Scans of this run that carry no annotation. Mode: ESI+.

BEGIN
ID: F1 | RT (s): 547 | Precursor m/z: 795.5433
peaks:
m_z=795.5443 I=100
END

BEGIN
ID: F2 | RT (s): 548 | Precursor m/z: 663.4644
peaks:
m_z=663.4647 I=100
END

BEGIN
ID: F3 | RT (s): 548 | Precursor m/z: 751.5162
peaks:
m_z=751.5164 I=100
m_z=751.9771 I=1
END

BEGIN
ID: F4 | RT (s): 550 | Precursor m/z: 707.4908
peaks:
m_z=184.0735 I=1
m_z=707.4908 I=100
END

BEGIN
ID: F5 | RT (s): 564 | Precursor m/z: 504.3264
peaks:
m_z=133.0876 I=4
m_z=144.0754 I=7
m_z=177.1113 I=7
m_z=311.2920 I=4
m_z=333.1874 I=5
m_z=415.1832 I=8
m_z=504.3259 I=100
END

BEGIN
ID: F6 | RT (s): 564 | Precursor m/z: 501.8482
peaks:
m_z=133.0866 I=53
m_z=177.1129 I=69
m_z=311.2977 I=100
m_z=377.2137 I=69
m_z=415.1810 I=47
END

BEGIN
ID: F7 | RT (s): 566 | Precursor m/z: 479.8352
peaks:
m_z=133.0851 I=85
m_z=144.0756 I=88
m_z=162.9896 I=100
m_z=177.1100 I=90
m_z=377.2166 I=52
END

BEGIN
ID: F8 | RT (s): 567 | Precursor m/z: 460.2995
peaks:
m_z=144.0794 I=8
m_z=311.2953 I=14
m_z=339.3248 I=29
m_z=340.3217 I=8
m_z=341.2328 I=11
m_z=359.2469 I=8
m_z=421.1938 I=8
m_z=458.3032 I=9
m_z=458.4222 I=8
m_z=460.3010 I=100
END

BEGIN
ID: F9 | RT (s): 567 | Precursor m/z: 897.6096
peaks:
m_z=427.2107 I=4
m_z=893.6344 I=3
m_z=894.6180 I=3
m_z=897.6119 I=100
END

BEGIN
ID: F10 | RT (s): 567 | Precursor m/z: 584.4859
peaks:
m_z=109.1000 I=6
m_z=199.1326 I=71
m_z=200.1362 I=14
m_z=311.2933 I=100
m_z=312.2942 I=27
m_z=313.2999 I=5
m_z=584.4871 I=34
END

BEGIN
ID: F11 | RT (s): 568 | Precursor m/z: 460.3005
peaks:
m_z=271.1952 I=12
m_z=311.2967 I=21
m_z=312.2925 I=11
m_z=315.2220 I=14
m_z=339.3234 I=26
m_z=340.3235 I=9
m_z=359.2489 I=9
m_z=421.1920 I=14
m_z=458.2953 I=9
m_z=460.2995 I=100
END

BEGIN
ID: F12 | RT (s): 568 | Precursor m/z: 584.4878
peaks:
m_z=199.1331 I=82
m_z=200.1357 I=12
m_z=283.2626 I=2
m_z=311.2940 I=100
m_z=312.2982 I=22
m_z=584.4882 I=28
END

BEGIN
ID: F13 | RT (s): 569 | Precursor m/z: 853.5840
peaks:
m_z=853.4464 I=2
m_z=853.5854 I=100
END

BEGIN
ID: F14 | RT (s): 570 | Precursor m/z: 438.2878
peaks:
m_z=438.2870 I=100
END

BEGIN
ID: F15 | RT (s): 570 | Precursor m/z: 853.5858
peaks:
m_z=133.0855 I=2
m_z=853.5862 I=100
END

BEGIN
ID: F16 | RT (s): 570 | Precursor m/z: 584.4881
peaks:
m_z=109.0999 I=3
m_z=199.1336 I=77
m_z=200.1360 I=12
m_z=311.2945 I=100
m_z=312.2989 I=22
m_z=313.3019 I=3
m_z=584.4873 I=27
END

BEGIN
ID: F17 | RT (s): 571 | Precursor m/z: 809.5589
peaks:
m_z=133.0854 I=1
m_z=427.2083 I=3
m_z=428.2140 I=1
m_z=429.2155 I=1
m_z=809.5587 I=100
END

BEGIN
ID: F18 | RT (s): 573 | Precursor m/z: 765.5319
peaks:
m_z=764.5890 I=1
m_z=765.4014 I=1
m_z=765.5317 I=100
END

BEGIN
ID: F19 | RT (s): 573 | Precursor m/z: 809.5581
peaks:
m_z=184.0735 I=3
m_z=427.2081 I=6
m_z=809.5576 I=100
END

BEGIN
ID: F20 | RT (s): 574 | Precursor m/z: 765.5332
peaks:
m_z=765.5329 I=100
END

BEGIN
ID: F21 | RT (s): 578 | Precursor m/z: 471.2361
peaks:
m_z=142.9381 I=18
m_z=339.3243 I=2
m_z=351.2823 I=2
m_z=353.3379 I=2
m_z=391.2801 I=4
m_z=392.2874 I=2
m_z=471.2359 I=100
END

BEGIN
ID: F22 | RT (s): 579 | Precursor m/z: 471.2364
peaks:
m_z=142.9381 I=16
m_z=339.3268 I=5
m_z=340.3286 I=2
m_z=347.2561 I=1
m_z=391.2788 I=7
m_z=471.2363 I=100
END

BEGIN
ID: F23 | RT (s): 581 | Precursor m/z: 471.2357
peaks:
m_z=142.9384 I=16
m_z=339.3260 I=10
m_z=340.3302 I=4
m_z=391.2764 I=7
m_z=471.2358 I=100
END

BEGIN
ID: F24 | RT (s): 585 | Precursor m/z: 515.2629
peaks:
m_z=142.9393 I=10
m_z=395.3137 I=5
m_z=435.3027 I=4
m_z=515.2617 I=100
END

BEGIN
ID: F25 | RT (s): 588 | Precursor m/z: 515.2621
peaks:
m_z=133.0848 I=3
m_z=142.9376 I=9
m_z=177.1111 I=2
m_z=239.1489 I=6
m_z=285.2789 I=2
m_z=395.3117 I=7
m_z=396.3147 I=2
m_z=435.3039 I=4
m_z=436.3097 I=2
m_z=515.2621 I=100
END

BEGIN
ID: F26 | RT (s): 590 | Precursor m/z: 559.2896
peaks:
m_z=133.0836 I=1
m_z=142.9382 I=3
m_z=239.0816 I=1
m_z=391.2782 I=1
m_z=439.3388 I=8
m_z=440.3413 I=3
m_z=441.3497 I=1
m_z=479.3307 I=3
m_z=480.3362 I=1
m_z=559.2886 I=100
END

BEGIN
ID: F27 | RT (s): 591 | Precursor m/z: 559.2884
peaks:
m_z=133.0874 I=3
m_z=142.9371 I=4
m_z=439.3396 I=10
m_z=440.3423 I=4
m_z=479.3244 I=4
m_z=559.2882 I=100
END

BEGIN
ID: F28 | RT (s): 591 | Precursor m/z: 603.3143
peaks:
m_z=483.3646 I=11
m_z=484.3670 I=2
m_z=523.3585 I=2
m_z=601.3805 I=1
m_z=603.3141 I=100
END

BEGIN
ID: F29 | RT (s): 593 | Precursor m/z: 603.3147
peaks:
m_z=142.9361 I=2
m_z=483.3645 I=10
m_z=484.3694 I=3
m_z=523.3597 I=3
m_z=600.4073 I=2
m_z=603.3150 I=100
END

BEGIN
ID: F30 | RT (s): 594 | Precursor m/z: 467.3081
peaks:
m_z=133.0854 I=10
m_z=144.0769 I=10
m_z=177.1112 I=9
m_z=467.3096 I=100
END

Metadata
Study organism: Homo sapiens
Mass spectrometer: maXis
Health: no asthma
Material: child mattress dust
Study: Mattress Dust
Keywords: asthma
